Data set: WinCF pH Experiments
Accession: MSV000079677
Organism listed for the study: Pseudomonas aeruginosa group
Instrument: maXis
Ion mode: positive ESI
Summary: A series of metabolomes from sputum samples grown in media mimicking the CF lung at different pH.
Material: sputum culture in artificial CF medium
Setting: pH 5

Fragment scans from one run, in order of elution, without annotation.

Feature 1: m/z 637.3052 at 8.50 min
{"peak_list": {"105.0719": 11, "119.0896": 9, "128.0822": 8, "147.1067": 9, "164.0174": 10, "239.0358": 9, "270.3123": 13, "272.9890": 10, "282.3094": 9, "293.1461": 9, "304.2631": 10, "307.2228": 13, "336.2146": 9, "337.0253": 35, "338.0326": 10, "339.2891": 10, "353.2690": 9, "361.2795": 9, "378.2731": 10, "393.0857": 35, "409.2996": 9, "469.1154": 24, "525.1802": 30, "525.2504": 9, "581.2444": 100, "582.2474": 16, "583.2474": 13, "637.3094": 42}}

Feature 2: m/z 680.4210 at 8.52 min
{"peak_list": {"184.0724": 56, "185.0810": 15, "186.0802": 29, "194.1018": 16, "304.2631": 20, "312.1638": 19, "337.0319": 18, "349.2695": 23, "351.2487": 27, "352.2619": 26, "353.2631": 46, "369.2957": 20, "375.2867": 26, "377.0910": 18, "377.2667": 20, "381.3219": 16, "393.0890": 24, "449.2847": 19, "495.5748": 17, "526.1851": 23, "536.4777": 16, "581.2413": 67, "582.2472": 20, "637.3083": 100, "637.3649": 20, "638.3051": 57, "659.4193": 16, "680.4254": 89}}

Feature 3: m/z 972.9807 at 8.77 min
{"peak_list": {"235.2695": 7, "243.2079": 7, "301.1422": 7, "319.2368": 7, "323.2521": 9, "333.2060": 7, "333.2747": 21, "334.1936": 9, "335.2180": 89, "336.2240": 18, "336.2697": 8, "337.1954": 8, "337.2253": 11, "339.2053": 8, "339.2858": 8, "381.3163": 7, "637.3032": 100, "637.3928": 11, "638.3074": 38, "638.3845": 8, "639.2987": 16, "654.3302": 28, "655.3252": 17, "656.3333": 14, "659.2827": 74, "660.2869": 29, "661.3043": 7, "682.3562": 13}}

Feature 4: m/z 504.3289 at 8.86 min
{"peak_list": {"85.0990": 38, "101.0599": 40, "122.1127": 36, "163.1095": 33, "190.1231": 55, "201.1150": 33, "202.1594": 33, "208.1521": 37, "221.2141": 29, "230.1515": 35, "234.1555": 34, "236.1674": 32, "237.1415": 42, "247.0959": 32, "254.1379": 73, "256.2699": 32, "284.2910": 29, "308.2317": 29, "314.2354": 32, "351.2798": 31, "363.2803": 30, "387.3068": 31, "392.2081": 45, "426.2980": 32, "438.3375": 31, "444.3080": 50, "502.3943": 40, "504.3311": 100}}

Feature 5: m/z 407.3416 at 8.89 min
{"peak_list": {"86.1015": 13, "96.0792": 13, "107.0680": 15, "121.1133": 12, "123.1151": 26, "124.9973": 12, "125.0119": 15, "137.1243": 15, "148.1095": 15, "149.0254": 11, "149.0788": 12, "149.1298": 20, "168.1031": 11, "179.1021": 12, "182.0833": 22, "184.0742": 21, "189.1269": 14, "194.1140": 19, "203.1049": 17, "208.0985": 11, "242.1932": 12, "262.2743": 11, "264.2638": 28, "279.1786": 14, "361.1964": 12, "393.3358": 13, "405.3342": 23, "407.3441": 100}}

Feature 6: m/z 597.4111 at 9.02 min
{"peak_list": {"95.0843": 13, "110.1069": 14, "118.0833": 12, "147.0838": 12, "163.0771": 18, "201.1221": 16, "219.1374": 18, "219.1707": 29, "228.1370": 19, "246.1487": 54, "247.1355": 19, "254.0995": 20, "256.1263": 34, "274.1443": 43, "286.3134": 23, "291.8886": 13, "292.1549": 100, "293.1586": 30, "293.1912": 12, "303.1931": 12, "310.1664": 17, "313.2756": 41, "339.2848": 12, "348.2152": 13, "366.2300": 32, "521.3899": 12, "531.3480": 13, "595.5447": 16}}

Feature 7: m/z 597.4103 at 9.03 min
{"peak_list": {"133.1022": 19, "167.1482": 17, "192.0743": 18, "200.1458": 16, "201.1265": 23, "219.1354": 27, "219.1750": 82, "220.1800": 19, "228.1351": 33, "229.1293": 17, "230.1233": 17, "246.1476": 92, "256.1297": 25, "264.1625": 15, "265.1462": 28, "274.1442": 88, "275.2038": 19, "277.1495": 17, "286.3099": 24, "292.1556": 100, "293.1561": 36, "312.2937": 26, "313.2740": 39, "315.1173": 16, "339.2860": 31, "366.2278": 44, "367.2520": 20, "595.5492": 33}}

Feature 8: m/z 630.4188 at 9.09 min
{"peak_list": {"92.9734": 12, "95.0899": 12, "118.0828": 15, "168.1236": 11, "187.0782": 14, "205.0844": 18, "221.1610": 12, "223.0912": 22, "233.0780": 22, "234.1475": 18, "251.0897": 100, "252.0923": 15, "263.1537": 12, "269.1024": 29, "270.1057": 31, "273.1080": 11, "282.2724": 11, "285.2963": 15, "301.1410": 14, "308.1513": 36, "327.2320": 18, "341.2267": 11, "363.2807": 21, "381.2362": 11, "496.5838": 14, "520.2933": 11, "523.5721": 11, "572.3933": 13}}

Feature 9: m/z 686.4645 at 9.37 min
{"peak_list": {"107.0478": 19, "139.1064": 11, "177.0573": 12, "202.0698": 12, "205.1256": 28, "219.1720": 16, "226.1650": 11, "242.1814": 10, "265.3000": 11, "279.1251": 100, "279.2267": 18, "280.1275": 24, "295.2231": 10, "319.2603": 10, "326.1521": 13, "329.1349": 11, "347.2616": 11, "351.1136": 13, "352.3289": 12, "390.6761": 12, "401.2729": 10, "417.3669": 10, "443.9841": 10, "445.1853": 95, "446.1922": 27, "485.4064": 11, "501.2462": 13, "502.2582": 15}}

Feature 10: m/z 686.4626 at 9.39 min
{"peak_list": {"85.1028": 13, "97.0362": 9, "107.0480": 9, "134.0741": 11, "149.0581": 8, "151.1049": 8, "165.1103": 8, "171.0800": 8, "184.0779": 9, "219.1743": 23, "220.1797": 15, "263.2330": 12, "279.1216": 100, "280.1277": 15, "320.2689": 9, "323.2498": 8, "335.1897": 21, "336.1894": 21, "337.1668": 8, "354.2671": 9, "366.2724": 9, "428.1757": 8, "445.1859": 92, "445.4248": 8, "446.1905": 20, "447.1895": 9, "501.2481": 22, "557.3055": 8}}

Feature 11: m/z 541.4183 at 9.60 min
{"peak_list": {"93.0749": 23, "95.9193": 16, "107.0478": 16, "109.1014": 16, "123.0437": 17, "124.0977": 15, "125.1373": 17, "165.0486": 15, "166.8655": 17, "183.0645": 41, "192.1374": 30, "197.0873": 20, "207.0656": 39, "222.1069": 19, "225.0767": 27, "236.1273": 27, "238.1135": 16, "258.1301": 16, "262.1080": 30, "264.1224": 100, "265.2717": 38, "281.1388": 19, "282.1343": 24, "282.2823": 18, "283.3232": 15, "538.5972": 17, "539.5958": 34, "541.4148": 19}}

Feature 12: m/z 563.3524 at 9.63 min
{"peak_list": {"95.0820": 15, "102.0736": 17, "109.0619": 21, "133.0665": 13, "137.1410": 13, "169.0829": 17, "177.1068": 14, "179.0700": 17, "197.0816": 31, "199.0913": 23, "207.0842": 14, "215.1013": 17, "222.0930": 16, "257.1004": 16, "279.2212": 14, "281.1811": 13, "286.3074": 18, "388.2447": 20, "391.2034": 28, "425.3966": 40, "451.2253": 20, "454.2313": 13, "500.3644": 19, "503.3274": 50, "504.3484": 14, "560.3938": 55, "561.3984": 48, "563.3549": 100}}

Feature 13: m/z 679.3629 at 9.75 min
{"peak_list": {"149.0217": 26, "215.1616": 15, "223.0510": 30, "264.2686": 12, "271.2039": 30, "272.2089": 17, "279.1127": 47, "321.2344": 14, "335.1752": 45, "413.2687": 13, "453.1226": 32, "465.3338": 13, "477.3170": 13, "505.2811": 16, "509.1846": 100, "510.1837": 48, "565.2456": 62, "566.2534": 18, "577.4532": 15, "619.4040": 14, "619.5167": 12, "621.3110": 56, "622.3127": 41, "643.2906": 50, "675.5158": 69, "676.5198": 76, "677.4250": 89, "677.5307": 30}}

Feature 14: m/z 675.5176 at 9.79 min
{"peak_list": {"86.0941": 9, "149.0222": 52, "150.0258": 14, "205.0842": 12, "233.0782": 12, "235.0957": 33, "257.2220": 9, "279.0863": 48, "279.1560": 15, "280.0899": 12, "286.3094": 52, "287.3138": 10, "291.2397": 16, "297.1031": 16, "335.2205": 8, "353.1581": 12, "391.2761": 13, "456.3231": 9, "477.3190": 10, "505.2799": 10, "509.1831": 13, "565.2442": 11, "568.4199": 11, "610.0584": 10, "617.4014": 22, "621.3073": 18, "673.4228": 9, "675.5169": 100}}

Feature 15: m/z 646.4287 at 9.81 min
{"peak_list": {"149.0249": 7, "216.0978": 9, "223.0960": 13, "224.1092": 7, "234.1462": 10, "235.0508": 10, "244.1333": 7, "257.1389": 8, "258.2821": 10, "262.1447": 12, "278.1393": 10, "280.1544": 30, "281.1542": 9, "284.1501": 7, "361.2073": 7, "458.1973": 7, "475.2849": 7, "526.3903": 8, "527.3976": 10, "535.2975": 8, "586.4048": 38, "587.4203": 24, "590.3988": 11, "643.2925": 100, "644.2917": 72, "644.4181": 12, "644.5895": 12, "646.4272": 75}}

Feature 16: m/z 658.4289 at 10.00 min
{"peak_list": {"101.0682": 9, "106.0708": 7, "127.0376": 7, "201.1663": 7, "202.1288": 10, "228.1379": 10, "235.0939": 7, "246.1499": 12, "256.1288": 10, "274.1427": 12, "275.1457": 8, "286.3077": 11, "292.1548": 22, "293.1527": 13, "310.1685": 18, "311.1620": 8, "321.2346": 9, "325.3085": 11, "334.1611": 8, "353.1759": 9, "353.2224": 12, "486.2800": 10, "546.3038": 10, "547.3192": 7, "598.4144": 16, "599.4128": 11, "655.4951": 9, "658.4298": 100}}

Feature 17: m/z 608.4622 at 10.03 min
{"peak_list": {"101.0693": 28, "109.1026": 17, "173.0215": 19, "184.0750": 33, "184.1758": 17, "217.1206": 33, "235.0963": 16, "235.1319": 44, "244.0711": 16, "258.1485": 43, "266.1345": 29, "276.1597": 100, "277.1624": 48, "279.0868": 18, "284.2997": 23, "294.1027": 15, "304.1564": 16, "322.1633": 51, "323.1687": 33, "336.1797": 59, "337.1787": 17, "353.1488": 18, "364.1735": 20, "382.1780": 33, "434.2881": 55, "435.2872": 24, "494.3093": 27, "606.4377": 65}}

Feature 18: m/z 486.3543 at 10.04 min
{"peak_list": {"86.0938": 3, "107.0848": 3, "124.0816": 3, "135.0791": 3, "140.0755": 3, "153.0877": 4, "177.1122": 3, "181.0833": 3, "185.0506": 3, "209.0928": 3, "222.1140": 3, "224.1206": 3, "241.2702": 4, "254.2829": 3, "255.2823": 5, "256.2975": 3, "258.2791": 3, "262.1063": 5, "374.2287": 51, "375.2334": 11, "376.2321": 5, "377.3406": 3, "421.4027": 3, "465.5248": 4, "466.5240": 3, "483.5277": 17, "484.5330": 9, "486.3522": 100}}

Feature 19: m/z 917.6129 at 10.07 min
{"peak_list": {"323.1893": 14, "415.1765": 85, "416.1829": 19, "471.2371": 100, "472.2408": 19, "482.5280": 15, "495.5705": 15, "527.3004": 90, "528.3029": 31, "529.3026": 16, "563.2280": 24, "564.2327": 18, "577.5183": 20, "581.2369": 89, "582.2400": 20, "583.2454": 24, "583.3630": 18, "619.2895": 22, "637.2979": 79, "638.3055": 32, "639.4292": 23, "675.3481": 31, "693.3571": 44, "694.3687": 15, "731.4134": 21, "749.4268": 43, "750.4292": 13, "843.5377": 13}}

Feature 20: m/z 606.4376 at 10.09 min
{"peak_list": {"144.0686": 18, "181.1354": 16, "195.1144": 15, "215.1342": 17, "216.1413": 16, "217.1211": 23, "225.1288": 15, "240.1378": 16, "258.1508": 57, "274.1436": 17, "276.1596": 39, "277.1704": 15, "277.2097": 36, "280.1498": 16, "284.2950": 15, "304.1537": 38, "322.1646": 100, "323.1688": 30, "336.1813": 65, "349.3316": 16, "351.3147": 15, "382.1845": 18, "434.2908": 56, "435.2994": 30, "517.4014": 16, "546.4070": 22, "604.5844": 27, "606.4349": 97}}

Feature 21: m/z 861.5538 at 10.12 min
{"peak_list": {"124.0829": 14, "184.0731": 100, "235.0946": 14, "268.0056": 20, "276.2909": 14, "283.9986": 18, "293.2986": 15, "415.1763": 34, "471.2392": 46, "471.2894": 23, "472.2421": 25, "494.5618": 31, "495.5695": 22, "504.4531": 14, "522.5978": 32, "523.5951": 18, "527.2986": 31, "563.2305": 16, "583.3690": 17, "603.5461": 20, "605.5516": 15, "619.2974": 17, "637.3054": 17, "675.3649": 25, "731.4275": 14, "858.5251": 14, "859.5335": 15, "861.5579": 21}}

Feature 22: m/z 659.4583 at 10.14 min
{"peak_list": {"95.0880": 14, "109.0995": 16, "119.0873": 16, "211.0655": 15, "223.1465": 18, "225.1484": 16, "239.0880": 18, "263.7863": 16, "269.1534": 15, "269.1845": 14, "334.1190": 26, "335.1982": 16, "353.2137": 34, "354.2108": 17, "364.2629": 15, "381.2743": 18, "415.3096": 14, "446.2729": 14, "461.4160": 15, "465.3322": 33, "548.3757": 16, "577.4565": 28, "599.4371": 54, "600.4393": 40, "600.5513": 14, "601.4434": 17, "655.2299": 14, "659.4622": 100}}

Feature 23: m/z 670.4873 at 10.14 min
{"peak_list": {"184.0710": 23, "207.1047": 24, "215.0652": 23, "235.0951": 28, "239.0874": 18, "251.0891": 22, "262.0803": 18, "264.2682": 53, "265.2653": 19, "279.0860": 86, "280.0860": 20, "282.2716": 25, "283.2867": 17, "290.1385": 20, "294.1319": 23, "297.0917": 100, "309.0913": 22, "313.1656": 21, "317.1352": 23, "337.2743": 18, "353.1585": 36, "354.1613": 23, "363.2220": 17, "396.2863": 23, "409.2249": 31, "452.3477": 17, "498.3428": 25, "667.4506": 17}}

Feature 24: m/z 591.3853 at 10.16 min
{"peak_list": {"120.0827": 11, "122.0292": 13, "124.0854": 10, "139.0737": 20, "140.1040": 12, "153.0560": 12, "157.1681": 10, "166.0949": 10, "167.0708": 10, "181.0491": 13, "182.0508": 16, "183.1145": 11, "195.0627": 14, "212.0626": 12, "213.0733": 33, "214.0800": 15, "223.1756": 11, "255.0900": 14, "264.2702": 42, "265.1070": 10, "312.3319": 11, "421.2469": 12, "425.3955": 15, "479.2516": 20, "531.3594": 15, "533.3849": 13, "545.3784": 10, "591.3848": 100}}

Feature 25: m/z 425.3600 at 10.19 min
{"peak_list": {"79.0546": 10, "95.0799": 11, "109.1000": 13, "123.1147": 11, "132.1045": 9, "141.0780": 8, "141.0945": 10, "187.1152": 10, "189.1191": 11, "193.0844": 11, "207.2138": 9, "222.1116": 10, "227.2574": 8, "231.2090": 8, "252.8829": 10, "259.2414": 8, "281.0788": 10, "310.3513": 10, "321.3093": 8, "324.3292": 18, "345.1384": 10, "378.3666": 9, "385.3117": 9, "405.3727": 10, "407.3562": 9, "408.3886": 9, "423.2228": 9, "425.3592": 100}}

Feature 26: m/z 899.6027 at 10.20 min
{"peak_list": {"133.0842": 16, "166.0909": 18, "184.0686": 13, "189.0917": 15, "206.0993": 15, "229.0559": 19, "229.1251": 17, "229.2064": 13, "249.1101": 13, "263.0931": 18, "375.2373": 18, "390.3617": 17, "481.5424": 13, "490.3677": 14, "494.5633": 29, "508.5460": 38, "511.2657": 14, "522.5871": 16, "563.3926": 14, "581.4647": 15, "591.3823": 15, "601.5079": 18, "601.5613": 15, "601.6783": 14, "603.5281": 35, "604.5488": 15, "644.3420": 14, "899.5994": 100}}

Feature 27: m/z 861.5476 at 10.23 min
{"peak_list": {"184.0718": 40, "415.1731": 100, "416.1770": 32, "471.2344": 88, "472.2417": 26, "489.2522": 17, "494.5673": 18, "522.5927": 16, "523.5975": 20, "527.2963": 96, "527.3711": 19, "528.2976": 46, "563.2255": 30, "579.5309": 15, "581.2347": 35, "605.5614": 19, "619.2849": 20, "637.2967": 27, "638.3044": 15, "639.3254": 15, "675.3506": 20, "676.3368": 14, "731.3966": 21, "732.4099": 17, "858.5317": 26, "858.8594": 17, "859.5276": 15, "861.5555": 19}}

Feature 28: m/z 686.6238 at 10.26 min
{"peak_list": {"118.1073": 10, "171.0999": 8, "189.1268": 12, "205.1288": 36, "206.1307": 9, "207.1413": 9, "217.1278": 9, "233.1286": 17, "233.1740": 9, "251.1431": 100, "252.1475": 25, "269.1577": 64, "270.1641": 9, "279.2120": 10, "290.2093": 9, "291.1967": 8, "307.2153": 11, "308.2124": 50, "309.1947": 9, "309.2221": 10, "325.2320": 24, "356.1578": 11, "359.1137": 10, "371.1738": 9, "382.3030": 12, "508.6856": 9, "577.4736": 9, "610.5922": 14}}

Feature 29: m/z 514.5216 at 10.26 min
{"peak_list": {"52.9567": 15, "81.0882": 18, "102.0768": 12, "111.1374": 12, "119.1119": 14, "130.1509": 15, "135.1491": 13, "138.1633": 15, "139.1020": 18, "151.1069": 16, "174.1848": 16, "183.2226": 13, "190.1379": 14, "199.1852": 13, "233.2014": 18, "241.2665": 17, "285.3542": 18, "324.3650": 20, "351.2971": 14, "400.2525": 14, "401.4386": 19, "426.4649": 15, "471.4513": 13, "471.5290": 15, "511.6692": 23, "511.7471": 15, "512.6735": 29, "514.5215": 100}}

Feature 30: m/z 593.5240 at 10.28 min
{"peak_list": {"97.1229": 9, "124.1146": 9, "132.1315": 12, "144.0956": 10, "149.0974": 11, "165.0901": 9, "167.0991": 10, "177.0898": 10, "184.1197": 11, "186.2081": 10, "195.1042": 15, "211.1022": 21, "213.1208": 22, "248.1797": 9, "251.1009": 10, "264.3223": 32, "279.2328": 10, "282.3393": 11, "459.5101": 9, "474.4026": 12, "475.4305": 11, "479.3567": 15, "531.4761": 12, "533.4934": 17, "570.5565": 12, "591.5073": 35, "591.6290": 12, "593.5245": 100}}

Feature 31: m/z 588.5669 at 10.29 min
{"peak_list": {"121.0871": 7, "124.1035": 5, "137.0851": 5, "139.1033": 5, "149.9896": 5, "151.1103": 6, "177.0912": 6, "177.1272": 11, "181.0824": 8, "185.1152": 11, "193.0902": 12, "194.1584": 7, "195.1024": 21, "207.1702": 5, "211.1028": 18, "213.1186": 100, "214.1203": 7, "214.1615": 6, "235.1079": 11, "251.1723": 7, "253.1210": 10, "263.1837": 5, "267.1761": 9, "285.1968": 5, "287.2040": 5, "397.3406": 6, "399.3622": 7, "419.3428": 4}}

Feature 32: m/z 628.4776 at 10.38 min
{"peak_list": {"149.1394": 14, "150.0682": 13, "166.0834": 14, "170.1168": 13, "179.0648": 12, "185.1351": 15, "189.0567": 19, "207.0638": 23, "208.1300": 13, "209.1522": 13, "222.1585": 13, "225.0755": 100, "246.0849": 13, "258.2848": 13, "264.1189": 15, "273.2255": 13, "281.1343": 31, "283.2572": 13, "284.1493": 16, "284.2599": 12, "327.2471": 13, "354.3815": 14, "356.2117": 15, "387.3387": 14, "432.2334": 14, "455.3300": 13, "465.5284": 16, "626.4728": 13}}

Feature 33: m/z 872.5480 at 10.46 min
{"peak_list": {"184.0746": 20, "184.2383": 16, "185.0757": 17, "240.1374": 17, "286.3097": 42, "299.1529": 21, "326.1730": 21, "355.2146": 15, "441.2983": 18, "447.2603": 19, "494.5707": 19, "495.5617": 32, "507.3740": 15, "522.5948": 31, "523.5850": 16, "576.5063": 17, "577.5188": 49, "578.5251": 16, "601.5200": 22, "603.5307": 14, "605.4010": 27, "607.4031": 16, "712.6749": 31, "713.6782": 15, "813.5643": 33, "869.5972": 15, "870.7590": 18, "872.5460": 100}}

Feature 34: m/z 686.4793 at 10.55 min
{"peak_list": {"101.0690": 64, "184.0708": 19, "188.1411": 18, "205.0811": 41, "231.0965": 18, "235.1392": 20, "251.0919": 100, "252.0955": 18, "253.1066": 19, "262.1434": 19, "263.1375": 31, "286.3102": 24, "301.1363": 28, "307.1533": 21, "308.1490": 79, "309.1530": 24, "325.1663": 28, "326.1596": 21, "350.3120": 19, "404.3076": 19, "493.3465": 19, "512.3602": 24, "519.3667": 29, "520.3566": 38, "576.3495": 28, "610.4735": 19, "628.4579": 30, "683.4914": 27}}

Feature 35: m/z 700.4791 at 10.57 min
{"peak_list": {"118.0848": 7, "125.0857": 3, "177.1077": 4, "184.0738": 7, "201.1300": 5, "228.1343": 6, "256.1368": 6, "274.1457": 7, "275.1472": 4, "293.1026": 3, "302.1393": 8, "310.2956": 3, "320.1479": 22, "321.1538": 9, "325.1299": 3, "339.2887": 4, "377.2156": 6, "506.3340": 4, "528.3286": 11, "549.7607": 3, "585.4106": 4, "588.3498": 5, "605.5490": 4, "640.4528": 8, "641.4584": 4, "657.5287": 3, "698.6312": 3, "700.4774": 100}}

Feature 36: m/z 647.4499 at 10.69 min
{"peak_list": {"79.9531": 7, "82.0661": 8, "121.1046": 8, "123.0505": 6, "132.0975": 7, "141.0896": 7, "150.0659": 6, "164.0786": 7, "165.1140": 7, "181.0505": 7, "205.0986": 7, "223.1167": 7, "254.0714": 10, "262.2529": 15, "264.2680": 42, "265.1086": 7, "265.2703": 12, "282.2821": 9, "405.1823": 7, "423.2012": 19, "482.2923": 8, "513.3392": 6, "535.3229": 33, "536.3297": 15, "630.6018": 7, "632.6479": 9, "645.5435": 9, "647.4514": 100}}

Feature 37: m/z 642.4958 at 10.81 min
{"peak_list": {"89.9698": 9, "114.0910": 9, "133.0636": 9, "135.0359": 8, "149.1325": 9, "163.0758": 20, "166.9097": 10, "175.8848": 9, "179.0718": 8, "179.0998": 8, "181.0496": 26, "181.0874": 9, "204.1861": 9, "207.0645": 12, "209.0796": 26, "225.0751": 10, "235.0592": 30, "237.1070": 7, "244.0938": 8, "253.0704": 100, "254.0755": 22, "264.1001": 9, "283.2729": 9, "286.3143": 20, "313.3034": 8, "381.3420": 8, "459.2673": 9, "640.5833": 9}}

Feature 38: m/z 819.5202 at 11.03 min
{"peak_list": {"147.0732": 4, "151.0900": 5, "184.0720": 100, "185.0755": 13, "201.8570": 4, "264.2638": 4, "287.0894": 5, "321.2789": 4, "323.1087": 5, "324.1136": 5, "325.1254": 5, "379.1745": 5, "454.4887": 6, "494.5677": 10, "495.5715": 6, "520.6145": 5, "522.5936": 6, "603.5399": 5, "634.8331": 4, "638.5548": 4, "759.4878": 7, "760.5048": 5, "816.5529": 13, "816.8265": 5, "817.5571": 7, "817.6748": 5, "817.7300": 5, "819.5198": 24}}

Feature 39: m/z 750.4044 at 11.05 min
{"peak_list": {"184.0723": 69, "185.0767": 6, "247.2330": 6, "265.2467": 5, "339.2911": 6, "372.8633": 5, "402.3824": 6, "452.3897": 5, "482.3516": 5, "482.5319": 8, "483.3563": 5, "494.5631": 10, "522.6055": 10, "538.5978": 5, "577.5192": 8, "605.5457": 23, "606.5499": 27, "606.6096": 5, "607.5580": 10, "689.6203": 5, "709.3795": 100, "710.3770": 47, "711.3770": 49, "711.4678": 5, "712.3820": 21, "713.3884": 6, "746.8481": 11, "747.8510": 6}}

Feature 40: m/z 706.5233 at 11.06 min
{"peak_list": {"118.0825": 13, "184.0705": 16, "258.1530": 11, "286.3092": 21, "306.1335": 13, "352.1378": 13, "377.2365": 11, "409.2258": 11, "464.2567": 11, "482.2732": 11, "482.5286": 13, "494.5596": 10, "495.2666": 14, "551.3275": 17, "564.5461": 10, "594.3956": 34, "595.3990": 22, "596.3987": 11, "605.5464": 18, "606.5574": 10, "607.3853": 21, "607.5611": 10, "608.3990": 12, "663.4472": 16, "701.5058": 10, "702.5100": 14, "704.6249": 15, "706.5247": 100}}

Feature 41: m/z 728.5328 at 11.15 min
{"peak_list": {"107.0857": 11, "184.0756": 23, "190.0961": 12, "207.0992": 18, "219.0617": 12, "221.0758": 10, "233.0818": 12, "235.0945": 22, "279.0869": 100, "280.0939": 12, "281.1044": 15, "287.2525": 11, "297.0977": 42, "298.1008": 10, "299.1018": 15, "335.1519": 10, "336.1464": 11, "337.2744": 19, "339.2878": 15, "353.1581": 73, "409.2227": 29, "410.2320": 11, "427.2315": 13, "465.2820": 29, "522.3549": 14, "522.5975": 18, "591.5394": 18, "685.4308": 23}}

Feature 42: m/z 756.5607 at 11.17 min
{"peak_list": {"118.0785": 8, "184.0727": 100, "185.0769": 8, "235.0981": 7, "246.1472": 10, "255.0852": 7, "261.1165": 7, "279.0879": 18, "281.0993": 8, "297.0962": 23, "311.1109": 7, "323.1164": 12, "335.1479": 7, "353.1589": 30, "354.1574": 13, "409.2261": 10, "482.5248": 7, "494.5617": 7, "539.3477": 8, "615.6041": 8, "617.5165": 12, "662.6181": 7, "689.6161": 8, "711.3828": 38, "711.4657": 7, "712.3819": 57, "713.3766": 37, "756.5601": 10}}

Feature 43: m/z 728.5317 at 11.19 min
{"peak_list": {"120.9668": 12, "184.0741": 11, "205.0842": 8, "207.1014": 20, "217.0846": 12, "235.0975": 18, "257.1010": 9, "261.0753": 14, "279.0857": 100, "280.0922": 22, "281.0897": 9, "290.1337": 14, "297.0972": 44, "298.1010": 9, "317.1392": 7, "335.1507": 14, "336.1388": 10, "339.2854": 9, "353.1601": 69, "354.1664": 16, "409.2216": 15, "454.3551": 9, "554.3895": 8, "587.5526": 8, "591.5282": 9, "666.5277": 9, "673.4620": 9, "686.4289": 11}}

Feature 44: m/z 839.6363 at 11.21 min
{"peak_list": {"117.0892": 13, "124.0868": 28, "125.0875": 13, "132.0974": 19, "184.0733": 100, "186.0775": 16, "207.9917": 13, "208.1272": 14, "257.1998": 17, "279.0880": 23, "297.0997": 29, "323.1178": 17, "362.1556": 25, "363.2469": 14, "383.1446": 13, "435.9029": 14, "436.2286": 14, "539.3690": 16, "553.5081": 14, "574.3911": 14, "605.5561": 13, "644.6301": 20, "661.4756": 14, "673.5573": 15, "702.6204": 14, "815.9745": 13, "836.6140": 14, "839.6396": 42}}

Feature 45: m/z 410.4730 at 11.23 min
{"peak_list": {"95.0843": 11, "96.0890": 10, "98.9452": 14, "105.0680": 11, "119.0896": 14, "125.0721": 12, "136.0867": 13, "139.1133": 13, "152.1381": 11, "156.0790": 10, "184.0747": 12, "185.0110": 11, "186.1049": 10, "187.1450": 11, "187.2130": 10, "205.0931": 10, "207.1221": 12, "242.2833": 11, "269.2156": 12, "270.3224": 10, "275.2042": 13, "277.1665": 11, "283.1822": 15, "368.3990": 11, "373.3795": 11, "395.3811": 11, "408.3303": 11, "410.4733": 100}}

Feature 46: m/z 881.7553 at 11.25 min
{"peak_list": {"184.0732": 18, "223.0309": 17, "229.2123": 17, "258.2948": 17, "276.0425": 18, "285.2443": 45, "289.2118": 17, "307.0841": 17, "313.2726": 27, "325.0892": 17, "326.0908": 17, "335.1593": 18, "381.1518": 53, "482.5228": 19, "494.5671": 19, "522.5927": 22, "523.4665": 26, "523.5984": 27, "524.4799": 25, "577.5591": 17, "578.5306": 24, "599.5049": 18, "600.5291": 18, "603.5294": 18, "605.5416": 39, "878.7096": 22, "879.7377": 60, "881.7484": 100}}

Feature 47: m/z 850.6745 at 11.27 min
{"peak_list": {"117.0894": 17, "124.0927": 14, "184.0732": 83, "215.0584": 14, "233.1688": 14, "247.2531": 17, "283.0197": 17, "305.1068": 13, "308.9871": 14, "337.1640": 17, "338.1721": 13, "374.1522": 13, "384.3447": 20, "385.2845": 14, "392.1678": 29, "407.1877": 14, "440.4350": 13, "482.5304": 29, "494.5708": 25, "495.5693": 26, "522.5913": 19, "551.5034": 22, "577.5207": 16, "578.5237": 21, "711.6420": 13, "847.5593": 13, "848.5641": 19, "850.6767": 100}}

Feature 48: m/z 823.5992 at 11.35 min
{"peak_list": {"184.0718": 22, "209.0741": 18, "221.0453": 17, "264.2684": 46, "277.1323": 18, "288.1501": 18, "306.1698": 28, "318.1834": 17, "332.1449": 43, "334.1638": 100, "350.1563": 26, "352.1741": 29, "374.1601": 96, "392.1721": 50, "430.2220": 19, "447.3012": 18, "448.2416": 36, "449.2306": 26, "464.3061": 26, "483.3002": 17, "522.5856": 32, "574.4610": 18, "630.6158": 24, "648.6179": 26, "766.5598": 18, "781.5527": 21, "820.6636": 22, "821.5312": 24}}

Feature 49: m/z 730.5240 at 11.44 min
{"peak_list": {"164.8478": 17, "184.0685": 68, "184.1006": 18, "221.0796": 18, "233.0777": 31, "237.0732": 19, "239.0910": 66, "257.0993": 18, "261.0760": 26, "264.2681": 48, "265.2683": 19, "279.0883": 38, "282.2756": 25, "294.1329": 36, "297.0981": 43, "298.0993": 28, "337.2758": 21, "353.1606": 36, "391.2730": 20, "465.2755": 19, "477.3176": 21, "494.5584": 17, "520.5059": 29, "532.5057": 45, "533.5103": 20, "550.5200": 54, "591.5312": 24, "730.5193": 100}}

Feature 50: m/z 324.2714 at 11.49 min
{"peak_list": {"99.0145": 12, "100.0035": 10, "100.0532": 11, "108.0553": 10, "110.0564": 8, "112.0170": 11, "123.0789": 16, "133.0194": 13, "142.0660": 9, "144.1420": 9, "166.0984": 11, "179.1150": 10, "186.1042": 13, "191.1384": 12, "193.1609": 10, "201.0416": 9, "208.1296": 14, "223.1666": 10, "225.1338": 8, "226.9179": 9, "232.1854": 8, "234.1401": 12, "238.1632": 10, "250.1706": 14, "277.2383": 14, "284.1454": 8, "284.2995": 12, "324.2711": 100}}

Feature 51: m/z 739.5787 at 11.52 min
{"peak_list": {"117.0866": 6, "151.0312": 6, "181.0468": 9, "205.0853": 13, "223.0987": 7, "233.0797": 8, "251.0919": 100, "252.0932": 16, "253.0666": 13, "258.1495": 6, "269.1010": 75, "270.1031": 9, "272.1315": 7, "288.1263": 8, "290.1390": 6, "306.1316": 16, "307.1325": 6, "308.1477": 38, "309.1494": 24, "311.1185": 6, "326.1491": 6, "330.1327": 6, "348.1408": 13, "349.1499": 8, "381.2237": 16, "404.2055": 6, "482.5398": 6, "553.3846": 6}}
